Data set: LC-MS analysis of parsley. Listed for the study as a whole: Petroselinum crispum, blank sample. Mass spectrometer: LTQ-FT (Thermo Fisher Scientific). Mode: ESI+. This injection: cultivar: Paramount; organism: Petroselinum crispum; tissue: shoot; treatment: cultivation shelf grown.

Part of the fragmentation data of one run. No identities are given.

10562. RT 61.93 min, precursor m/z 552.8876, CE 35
193.1270:9 201.0993:4 223.1370:55 237.2384:45 265.0524:100 279.1467:5 280.8572:5 283.2112:12 289.3273:8 306.9528:14 336.9592:45 347.3976:5 349.2158:6 354.3790:6 355.0200:18 367.1780:8 387.1872:5 405.1839:5 435.2897:11 482.8141:5 492.2150:4 493.4866:6 494.3290:5 499.1861:5 499.9478:4 501.9476:9 507.9207:11 509.1642:14 516.5208:10 517.4295:4 520.1008:11 521.0574:4 525.9299:4 534.3746:43 535.2780:11 544.3403:8

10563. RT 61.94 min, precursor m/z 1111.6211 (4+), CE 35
367.0919:17 404.4526:25 459.2744:25 464.0666:41 565.6479:7 701.4202:13 709.3827:19 726.0635:51 743.4729:14 807.1302:7 916.6323:9 946.7817:37 981.2761:47 1023.3181:56 1031.6409:49 1038.2198:30 1067.7881:14 1092.8894:100 1093.5734:54 1519.0936:73

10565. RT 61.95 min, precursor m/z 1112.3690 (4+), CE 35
591.8890:3 648.3325:3 649.0281:3 696.2219:8 704.9574:23 977.2296:2 1012.9718:13 1182.7322:2 1363.8799:7 1364.7772:3 1408.8320:7 1486.8820:3 1518.6932:100 1519.6495:5 1575.3267:4 1631.1434:2

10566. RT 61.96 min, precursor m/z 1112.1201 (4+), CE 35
419.5171:6 435.5947:5 574.1050:2 655.5499:5 682.5900:5 690.3704:2 696.0543:2 704.9888:29 739.5079:2 797.3008:3 803.5974:3 845.8685:3 867.3667:4 909.6847:8 948.9891:3 976.1720:2 980.5917:4 983.6633:2 999.9901:5 1012.6021:48 1013.2976:4 1035.9398:4 1050.3413:6 1069.6826:4 1075.1639:4 1093.4739:5 1095.5809:6 1188.0042:6 1295.9192:2 1363.9053:9 1408.9608:17 1440.4420:3 1470.2156:5 1518.4772:100 1519.2635:9 1575.0775:5

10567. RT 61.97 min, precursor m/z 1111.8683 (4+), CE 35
521.3787:8 663.2538:9 944.5001:18 959.9802:6 965.0343:5 970.4126:12 996.7972:26 998.5410:100 1007.4653:15 1013.4214:19 1037.4761:14 1039.0039:18 1049.5515:26 1051.5945:26 1062.7856:24 1075.1276:25 1082.1207:10 1083.4821:14 1093.2848:15 1116.3171:39 1184.4637:38 1410.0148:6

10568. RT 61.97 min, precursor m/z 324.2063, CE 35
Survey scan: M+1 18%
212.1384:3 268.1904:100

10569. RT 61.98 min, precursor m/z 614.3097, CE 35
185.2246:2 267.2729:4 271.1390:2 344.3221:2 392.1730:2 411.8970:2 426.3000:2 431.6799:3 432.3978:3 438.3223:3 441.3975:3 449.2703:8 463.5295:5 468.2390:3 477.3710:2 488.1864:2 495.2141:6 526.3306:5 528.2164:3 531.2608:2 542.2714:2 550.7811:3 551.5056:3 555.8041:4 556.4940:7 558.8580:3 568.3745:2 569.3530:7 570.2580:3 570.9874:3 578.3214:6 582.1927:5 586.5792:2 595.3339:20 596.3458:100 597.2209:4

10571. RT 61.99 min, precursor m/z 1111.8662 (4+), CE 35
531.2880:22 553.1521:18 569.3040:24 580.2267:12 598.4896:26 781.9508:14 937.1868:26 943.7656:19 951.7375:31 966.2085:71 1010.0647:42 1023.2395:43 1065.5126:28 1093.6964:99 1380.9858:48 1455.2836:100 1518.6871:76 1526.5707:44

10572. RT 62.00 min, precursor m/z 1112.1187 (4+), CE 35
469.0491:4 535.3651:3 554.2560:3 569.4504:9 582.9597:5 592.1046:3 639.6923:6 648.5015:12 649.4314:3 683.2401:3 704.8821:20 737.0222:4 801.5515:4 906.8824:5 1012.7542:19 1025.7751:3 1035.7655:4 1093.6106:9 1094.6798:3 1188.6880:5 1316.2732:5 1363.7531:15 1364.5448:5 1372.6036:3 1408.8173:19 1429.9435:4 1435.4340:3 1477.2417:6 1490.1803:5 1510.1136:7 1518.3749:100 1519.1438:5 1520.3488:5 1550.3668:5 1575.2483:7 1976.3026:7

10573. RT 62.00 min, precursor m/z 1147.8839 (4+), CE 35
686.4743:6 761.3989:6 762.5128:5 770.3041:8 771.1299:7 818.1248:6 826.8329:18 827.6443:15 867.8053:7 876.5021:15 877.2178:21 904.8032:7 905.6738:5 911.9597:7 912.7123:5 917.4031:6 926.0411:23 926.7063:20 938.2236:6 939.4156:5 961.8473:50 962.6971:14 1334.7736:100 1335.5687:61 1358.1827:5 1369.8639:21 1370.4941:28 1371.2124:26 1419.7760:33 1420.4442:24 1421.0665:7 1469.6985:27 1525.8296:10 1526.5109:9 1609.5458:7 1610.5155:9

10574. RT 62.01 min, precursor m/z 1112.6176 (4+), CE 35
497.6284:2 592.0704:6 603.9651:2 639.3683:3 648.5649:15 673.2966:5 696.1470:11 705.0359:42 706.0765:3 737.4574:3 859.8345:8 860.6254:3 1012.8923:22 1013.5555:7 1051.1454:2 1183.1259:3 1235.4094:2 1295.8159:5 1364.1780:23 1364.9353:10 1408.7716:9 1409.8055:7 1414.0659:4 1486.7587:4 1518.7539:100 1519.5590:71 1575.7344:10

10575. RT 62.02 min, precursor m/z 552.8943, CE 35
193.0792:9 223.1683:87 237.1658:74 238.9820:7 265.0826:100 281.0343:11 283.1807:17 307.0537:20 315.1424:10 326.2734:8 336.4051:18 337.0793:84 354.7527:24 367.0038:13 368.7709:7 370.3809:11 373.3593:7 375.1190:12 417.1324:14 435.1665:19 438.0255:11 459.2854:10 462.6895:7 493.6506:7 495.1962:8 507.4935:9 509.1295:49 516.2986:17 519.2629:10 520.1983:44 521.3351:25 524.3362:7 525.5208:11 534.2737:47 535.3069:68 536.8643:8

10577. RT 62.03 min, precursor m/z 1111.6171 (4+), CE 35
535.8904:2 583.1471:2 590.8934:3 591.7470:3 592.6870:3 639.8261:3 648.4771:28 669.8986:4 696.1542:9 705.1974:31 706.1149:4 755.6014:2 859.4070:2 860.1847:4 883.8368:2 998.4672:3 1013.0710:28 1013.9208:3 1050.6835:9 1295.6298:2 1297.5667:2 1364.1876:14 1364.7897:10 1365.6735:3 1408.8794:10 1409.7340:6 1413.9810:3 1518.7902:100 1519.5634:81 1521.3416:2 1551.4313:3 1575.3812:7 1576.2589:8

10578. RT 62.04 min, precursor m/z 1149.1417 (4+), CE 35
686.7772:7 714.1259:5 762.2164:6 770.7153:17 818.2384:5 820.3719:6 827.2518:25 863.0640:5 867.9874:7 869.5258:4 870.5109:5 876.8027:44 896.5055:4 905.3191:18 912.2300:8 918.1837:4 926.2802:37 927.0964:9 938.6368:7 961.9175:62 1121.9343:6 1334.6959:100 1335.5167:80 1370.2079:38 1370.9440:36 1374.0308:5 1419.7451:28 1420.5406:43 1440.0553:5 1469.2799:26 1470.1072:15 1526.0741:15 1526.9851:7 1582.2382:5 1610.4952:4 1674.5184:7

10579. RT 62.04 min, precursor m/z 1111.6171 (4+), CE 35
408.4676:23 569.1042:24 604.0709:96 829.2087:26 904.6929:17 927.3691:16 947.0642:30 956.5381:24 964.1185:89 967.0071:21 979.9263:39 1023.0730:67 1025.7629:56 1067.4912:11 1079.7643:44 1093.8469:73 1113.1606:100 1871.5901:46

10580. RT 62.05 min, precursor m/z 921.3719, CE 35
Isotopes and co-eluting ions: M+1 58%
271.0326:72 312.9888:3 433.1801:7 501.0870:2 519.1555:100 637.3923:3 648.4977:3 651.2461:3 655.3793:5 673.4772:6 679.5528:3 790.0675:3 835.5478:3 893.7648:3 902.6442:6 903.4601:30

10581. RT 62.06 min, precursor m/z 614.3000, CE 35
202.9232:5 269.0927:5 270.9904:4 285.2747:4 289.0594:4 335.0811:3 346.1144:6 374.8715:3 431.8046:5 440.9742:3 471.5688:7 476.7221:6 485.0853:5 511.3086:4 525.1944:3 526.2336:4 532.2882:7 533.7342:3 536.4604:7 541.0892:4 541.9631:5 554.2759:8 555.9344:5 556.5461:6 568.0582:5 569.3315:11 570.1569:24 573.1827:6 578.1791:8 580.0933:4 584.0276:4 586.3152:7 595.4722:34 596.3248:100 597.1373:7 599.5123:6

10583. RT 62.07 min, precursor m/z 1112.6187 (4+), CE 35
591.8976:6 634.6826:2 648.4778:13 696.2925:7 704.8783:14 705.4940:10 859.6987:2 983.4775:2 1013.1029:24 1050.7778:6 1069.5952:3 1182.7806:3 1187.8779:3 1295.8719:6 1296.7373:2 1364.2543:11 1365.0216:3 1408.8844:8 1409.9769:5 1413.9460:2 1486.4474:3 1518.8280:100 1519.7683:39 1575.4094:11

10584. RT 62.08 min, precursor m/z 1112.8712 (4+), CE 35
583.2692:3 592.1632:7 625.9109:3 639.7410:3 648.3771:12 649.1373:13 696.1971:4 696.9886:3 705.1876:33 706.0184:4 737.2969:2 859.6608:6 860.7151:2 1013.1631:23 1013.7809:5 1014.7258:2 1015.6052:2 1050.8628:3 1069.6919:2 1182.7947:2 1183.8433:3 1188.5535:3 1295.8257:4 1364.1084:7 1364.7980:16 1408.9070:9 1410.1598:8 1470.6393:3 1486.9518:2 1487.8547:2 1518.8500:88 1519.5692:100 1520.6654:4 1575.7114:13

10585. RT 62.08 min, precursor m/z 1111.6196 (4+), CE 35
732.1338:40 758.7024:23 823.6830:54 949.6482:97 964.7156:100 1015.0580:21 1018.7563:37 1025.0339:21 1066.7938:43 1083.4960:20 1094.3066:49 1096.3525:36 1149.0215:46 1375.8951:54 1446.2675:51 1573.9625:28

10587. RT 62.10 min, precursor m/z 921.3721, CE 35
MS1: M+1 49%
271.1184:47 313.1795:4 433.0346:10 501.0536:2 519.0781:100 554.3348:2 596.8499:2 673.4265:9 738.3843:2 790.1864:3 835.5064:3 869.3286:2 885.2462:3 902.3447:4 903.2579:26

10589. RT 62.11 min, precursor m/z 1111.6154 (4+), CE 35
592.1033:7 639.4619:6 640.1395:4 648.4241:15 649.1936:7 696.3677:4 704.8099:17 705.6097:20 737.2860:2 859.6815:4 988.9097:3 1013.2030:24 1050.7588:3 1051.4297:2 1069.5999:2 1182.6782:4 1295.5957:2 1364.2170:5 1364.8822:9 1408.9493:8 1409.8937:8 1518.8610:68 1519.6453:100 1575.9799:8

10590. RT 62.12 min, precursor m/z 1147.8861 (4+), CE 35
686.8317:6 713.8628:4 761.9429:4 770.6423:12 817.9181:2 820.1409:6 827.1897:16 867.9604:4 869.8529:7 876.9076:26 905.0824:3 912.1965:7 926.3032:33 927.2510:4 938.2146:3 952.4331:3 953.2035:2 961.5604:18 962.2854:31 1122.0500:3 1334.2946:20 1335.1498:100 1350.3070:3 1357.9655:2 1370.2065:29 1370.8751:19 1371.4806:7 1419.3849:8 1420.2159:42 1469.3768:21 1470.2028:12 1525.9125:5 1526.5508:6 1583.1262:2 1610.1749:5 1673.7750:3

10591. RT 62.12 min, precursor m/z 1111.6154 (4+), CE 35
813.7891:28 841.6528:59 939.2765:37 940.0342:47 979.5061:54 1021.2426:74 1023.3586:33 1040.3315:17 1052.0917:20 1054.4958:80 1061.7172:13 1068.7661:44 1093.8893:100 1094.8320:21 1243.3655:76

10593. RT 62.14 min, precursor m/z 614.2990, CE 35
301.1155:4 325.2553:5 348.4026:6 384.9283:4 432.3725:4 441.2658:7 450.0884:8 456.8521:4 466.3155:4 473.1134:4 477.3356:4 479.2175:7 480.0163:5 490.2805:8 495.5654:5 515.2690:7 540.3167:5 541.3644:5 542.8200:13 551.3020:8 552.4503:8 555.9272:10 556.5756:9 569.5379:12 570.6064:9 577.6479:8 578.3929:17 581.3304:12 583.1533:6 585.2142:10 592.2228:8 595.4183:59 596.3325:100 597.3061:11 605.0772:8 608.5327:9

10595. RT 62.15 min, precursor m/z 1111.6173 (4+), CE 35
535.6729:3 583.4942:3 592.0648:7 639.7405:4 648.5773:17 696.4916:4 705.1090:33 705.9412:7 737.2983:3 859.4861:3 860.2280:3 950.7354:3 1012.7046:5 1013.4001:20 1051.0996:3 1052.6232:2 1295.8392:3 1364.1442:8 1364.8693:10 1408.8075:7 1410.0260:5 1411.0449:3 1470.5809:3 1518.7754:67 1519.5333:100 1520.5902:4 1575.7975:6 1632.7228:2

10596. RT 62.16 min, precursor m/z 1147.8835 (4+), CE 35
373.2225:18 381.8733:100 442.4241:8 505.0374:68 534.5934:31 617.1716:41 756.2377:15 837.5171:46 857.9960:20 913.5288:26 985.2494:12 1001.4467:20 1032.2882:12 1035.5295:61 1062.0627:21 1086.6323:41 1111.0876:14 1129.1775:24 1129.9515:51 1161.2046:30 1273.0226:24 1409.7614:30 1427.5509:10

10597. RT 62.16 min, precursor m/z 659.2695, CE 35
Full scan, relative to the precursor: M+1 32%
504.2916:9 536.2405:13 609.3870:5 627.3110:100 641.1119:6

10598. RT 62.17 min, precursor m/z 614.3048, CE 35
268.7875:8 271.2795:13 272.9874:8 283.2255:11 324.2017:14 385.0857:8 396.4484:9 407.0131:8 413.1749:9 431.8086:12 449.2178:9 450.1955:22 452.2232:14 461.2650:10 480.2118:11 498.2021:10 516.3160:13 519.1691:15 528.2883:8 539.0181:9 541.1796:18 554.4706:8 556.3082:13 557.9894:10 567.7433:19 569.5521:36 570.4973:15 573.6528:8 577.5880:8 581.4193:20 582.6293:29 595.3639:100 596.2873:87 597.2552:41 603.4925:11 605.0660:17

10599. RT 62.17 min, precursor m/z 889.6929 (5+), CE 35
271.2249:3 519.1835:2 591.9600:8 613.0764:2 639.4578:4 648.5573:19 672.9824:4 690.7181:3 696.1487:9 705.1157:42 706.1328:5 737.2675:6 793.6638:11 859.6183:2 871.4066:5 974.8616:3 988.7357:6 989.3706:5 990.9361:3 991.8560:3 1007.3174:4 1013.0029:100 1013.9221:6 1015.0078:2 1015.8848:3 1033.7972:4 1045.4790:6 1050.7866:16 1088.5386:4 1094.9280:2 1188.1796:4 1223.6284:2 1364.0873:6 1408.9427:3 1518.6168:3 1519.5087:3
